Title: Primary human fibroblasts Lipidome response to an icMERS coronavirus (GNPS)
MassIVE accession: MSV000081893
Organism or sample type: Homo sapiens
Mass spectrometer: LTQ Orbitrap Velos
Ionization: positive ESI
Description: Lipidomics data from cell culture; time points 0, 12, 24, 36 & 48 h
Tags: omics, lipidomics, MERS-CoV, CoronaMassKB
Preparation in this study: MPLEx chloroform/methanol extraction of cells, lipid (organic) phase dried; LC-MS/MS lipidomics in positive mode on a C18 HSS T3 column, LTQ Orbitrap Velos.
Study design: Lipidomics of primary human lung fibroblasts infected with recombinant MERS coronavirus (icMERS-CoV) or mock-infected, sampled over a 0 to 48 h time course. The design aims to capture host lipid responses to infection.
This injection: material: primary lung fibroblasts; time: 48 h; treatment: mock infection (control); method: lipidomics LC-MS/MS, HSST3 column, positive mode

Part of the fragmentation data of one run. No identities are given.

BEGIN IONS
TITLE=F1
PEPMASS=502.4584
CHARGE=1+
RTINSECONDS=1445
390.414 100
363.382 45
389.474 9
140.131 7
391.062 6
485.491 4
251.233 4
END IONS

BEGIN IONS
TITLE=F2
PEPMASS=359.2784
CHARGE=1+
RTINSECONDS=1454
341.304 100
247.139 27
134.999 25
342.209 23
233.242 17
303.251 14
299.273 13
158.069 12
289.253 11
237.281 10
END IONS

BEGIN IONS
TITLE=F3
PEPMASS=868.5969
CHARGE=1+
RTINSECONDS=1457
227.144 100
851.641 65
309.249 18
850.695 8
683.673 6
487.333 5
227.877 5
199.127 3
431.260 3
542.335 3
END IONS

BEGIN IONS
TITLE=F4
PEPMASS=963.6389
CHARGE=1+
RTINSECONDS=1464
482.388 100
464.367 21
341.314 15
421.353 2
945.713 2
END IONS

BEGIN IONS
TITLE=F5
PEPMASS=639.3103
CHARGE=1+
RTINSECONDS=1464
583.249 100
527.186 37
582.246 22
526.184 17
639.313 13
394.089 11
395.091 9
393.086 6
338.027 5
337.024 5
END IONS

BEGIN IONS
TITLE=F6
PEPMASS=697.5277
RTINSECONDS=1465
310.282 100
309.278 89
133.086 15
599.501 12
577.518 11
120.966 4
177.112 3
354.308 2
134.089 2
END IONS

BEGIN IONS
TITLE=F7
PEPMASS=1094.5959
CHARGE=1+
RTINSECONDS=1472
777.478 100
909.636 77
625.490 60
493.337 51
341.272 20
1076.806 9
1077.558 7
996.723 5
569.481 5
609.400 4
END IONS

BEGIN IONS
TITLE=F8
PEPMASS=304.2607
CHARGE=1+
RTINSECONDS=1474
304.262 100
135.080 8
175.111 7
151.075 7
217.158 4
161.096 3
149.096 2
203.146 2
179.106 2
212.236 2
END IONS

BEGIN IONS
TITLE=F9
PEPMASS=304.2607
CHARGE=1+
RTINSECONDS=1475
287.130 100
175.172 74
217.199 69
151.122 57
193.109 46
135.075 38
203.123 25
221.217 24
177.147 19
165.148 17
END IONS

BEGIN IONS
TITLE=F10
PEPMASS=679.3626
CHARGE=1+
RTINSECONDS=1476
184.073 100
309.278 25
185.077 15
505.349 5
491.334 5
133.086 4
423.199 4
END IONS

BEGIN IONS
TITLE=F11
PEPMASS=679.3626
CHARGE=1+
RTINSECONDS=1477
184.039 100
309.257 72
661.537 56
662.522 28
621.475 23
660.579 19
505.413 12
491.403 10
184.967 9
423.333 9
END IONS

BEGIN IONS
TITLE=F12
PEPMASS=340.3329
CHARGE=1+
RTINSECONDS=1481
267.290 100
312.373 62
322.312 45
280.299 34
298.337 33
266.305 8
323.325 6
304.285 6
294.282 5
268.090 4
END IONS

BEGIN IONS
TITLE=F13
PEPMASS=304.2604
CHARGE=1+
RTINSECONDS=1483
285.318 100
287.356 98
135.109 87
177.146 83
149.144 74
178.069 70
286.262 59
151.039 44
247.107 35
241.117 30
END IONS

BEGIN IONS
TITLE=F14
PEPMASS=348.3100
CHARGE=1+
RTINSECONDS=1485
330.357 100
331.248 74
151.110 48
152.062 26
313.275 23
286.356 18
133.108 11
312.283 11
165.165 9
290.340 7
END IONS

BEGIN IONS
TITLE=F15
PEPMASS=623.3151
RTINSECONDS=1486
566.365 100
567.327 68
565.383 12
END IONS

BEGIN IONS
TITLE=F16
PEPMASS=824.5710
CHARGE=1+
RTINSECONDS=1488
227.148 100
807.634 47
171.118 21
806.753 7
309.254 6
487.357 4
431.228 3
227.848 3
199.113 3
END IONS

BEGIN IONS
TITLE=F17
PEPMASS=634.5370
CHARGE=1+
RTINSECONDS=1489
617.496 100
616.506 45
493.516 9
576.547 9
574.385 8
227.245 8
623.303 6
602.707 6
522.472 6
184.051 5
END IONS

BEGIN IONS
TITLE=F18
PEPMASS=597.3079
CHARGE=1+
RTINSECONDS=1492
579.499 100
541.274 71
537.505 41
341.268 37
578.437 35
580.409 34
540.325 22
539.473 20
340.317 17
565.452 15
END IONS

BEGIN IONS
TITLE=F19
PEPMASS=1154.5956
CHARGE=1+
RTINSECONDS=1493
1067.733 100
1137.660 79
1136.839 55
1096.825 55
737.648 40
1022.726 31
584.619 31
940.753 29
352.344 29
739.881 27
END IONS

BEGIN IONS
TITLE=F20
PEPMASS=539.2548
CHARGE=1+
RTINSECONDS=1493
159.080 100
107.049 41
175.015 27
284.266 19
131.085 14
283.263 12
231.078 10
131.049 4
133.065 4
145.065 4
END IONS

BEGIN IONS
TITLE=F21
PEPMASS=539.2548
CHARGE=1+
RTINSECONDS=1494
483.275 100
521.542 86
159.104 47
522.452 47
231.113 32
253.143 17
175.021 15
283.303 13
520.573 8
284.254 6
END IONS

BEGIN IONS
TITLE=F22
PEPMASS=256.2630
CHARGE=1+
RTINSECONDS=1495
238.192 100
239.121 50
196.159 33
220.210 19
210.147 10
214.086 10
186.160 9
200.211 8
158.157 6
137.168 5
END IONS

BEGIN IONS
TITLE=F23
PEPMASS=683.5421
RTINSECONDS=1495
627.283 100
369.182 73
571.221 25
599.252 21
543.189 15
313.120 11
655.315 11
638.308 8
582.245 6
181.026 5
END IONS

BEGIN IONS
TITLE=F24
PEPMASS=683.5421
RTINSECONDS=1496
627.393 100
429.185 27
628.408 19
369.264 8
571.443 7
647.661 7
607.647 7
355.115 5
638.545 5
665.595 5
END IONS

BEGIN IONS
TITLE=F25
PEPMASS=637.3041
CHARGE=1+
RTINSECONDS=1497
581.242 100
525.180 38
393.086 16
637.304 14
337.023 7
469.116 5
END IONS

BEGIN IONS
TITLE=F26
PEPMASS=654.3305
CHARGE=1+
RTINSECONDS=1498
637.495 100
636.658 57
310.325 15
309.340 12
542.543 11
311.331 7
635.784 6
486.655 4
598.395 4
638.207 3
END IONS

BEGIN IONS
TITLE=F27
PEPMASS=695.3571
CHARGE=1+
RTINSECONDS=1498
184.073 100
324.217 62
372.221 51
371.216 50
123.117 49
325.220 46
202.107 45
283.263 44
309.279 35
621.395 32
END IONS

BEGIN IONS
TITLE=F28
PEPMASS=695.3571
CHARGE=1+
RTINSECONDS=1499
677.604 100
621.607 49
678.577 30
676.676 29
325.202 23
372.263 18
371.225 17
637.629 16
597.615 16
324.293 15
END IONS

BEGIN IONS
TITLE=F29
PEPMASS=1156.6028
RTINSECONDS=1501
1138.923 100
588.199 46
807.707 44
773.460 26
1077.172 26
1110.160 26
1060.985 26
1142.581 23
909.741 23
1014.788 22
END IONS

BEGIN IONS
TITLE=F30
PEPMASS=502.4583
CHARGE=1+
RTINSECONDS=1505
390.356 100
363.327 43
485.368 16
484.405 9
389.396 8
140.079 7
391.015 5
251.152 4
467.104 3
END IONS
